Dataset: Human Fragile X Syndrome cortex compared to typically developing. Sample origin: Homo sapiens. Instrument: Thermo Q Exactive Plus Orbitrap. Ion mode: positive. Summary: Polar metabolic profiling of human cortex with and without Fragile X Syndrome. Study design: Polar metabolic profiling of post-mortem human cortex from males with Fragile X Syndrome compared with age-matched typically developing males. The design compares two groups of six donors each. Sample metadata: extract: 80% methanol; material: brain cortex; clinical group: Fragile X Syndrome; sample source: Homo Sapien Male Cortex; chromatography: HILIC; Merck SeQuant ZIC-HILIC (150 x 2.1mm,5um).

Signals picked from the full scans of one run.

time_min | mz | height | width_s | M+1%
7.44 | 113.108 | 2.5e6 | 6 | -
7.44 | 276.144 | 1.1e6 | 17 | 14
7.44 | 279.118 | 7.7e5 | 19 | 14
7.44 | 246.181 | 6.8e5 | 17 | 14
7.46 | 203.053 | 4.1e6 | 19 | 7
7.46 | 104.071 | 3.2e6 | 26 | 5
7.46 | 203.103 | 3.2e6 | 19 | 8
7.49 | 118.086 | 7.5e6 | 40 | -
7.49 | 247.058 | 2.2e6 | 14 | 7
7.49 | 98.985 | 1.3e6 | 46 | -
7.51 | 170.092 | 3.2e6 | 20 | -
7.51 | 262.128 | 2.9e6 | 19 | 11
7.51 | 113.108 | 2.5e6 | 13 | -
7.51 | 259.092 | 1.0e6 | 14 | 10
7.51 | 270.119 | 7.5e5 | 22 | 11
7.61 | 351.158 | 1.2e6 | 19 | -
7.63 | 174.087 | 2.4e6 | 17 | -
7.63 | 233.063 | 1.1e6 | 38 | -
7.66 | 205.068 | 1.7e7 | 13 | 7
7.66 | 241.129 | 1.2e6 | 14 | 15
7.66 | 255.145 | 7.8e5 | 27 | 16
7.68 | 277.096 | 3.0e6 | 16 | 9
7.68 | 314.084 | 7.9e5 | 17 | -
7.73 | 214.071 | 1.0e6 | 16 | 11
7.73 | 183.086 | 9.3e5 | 19 | -
7.75 | 157.079 | 2.4e6 | 6 | -
7.75 | 185.111 | 7.6e5 | 6 | -
7.78 | 280.092 | 4.0e6 | 26 | 9
7.78 | 247.140 | 1.7e6 | 19 | 10
7.78 | 104.071 | 1.6e6 | 9 | -
7.78 | 296.066 | 8.9e5 | 26 | -
7.80 | 156.077 | 4.1e6 | 7 | -
7.80 | 191.103 | 2.0e6 | 14 | 9
7.83 | 274.092 | 6.2e6 | 19 | 13
7.83 | 90.055 | 2.0e6 | 6 | -
7.83 | 176.092 | 1.8e6 | 16 | 9
7.83 | 110.072 | 1.7e6 | 7 | -
7.83 | 290.134 | 1.7e6 | 19 | 14
7.83 | 332.095 | 1.1e6 | 19 | -
7.85 | 74.097 | 3.5e6 | 33 | -
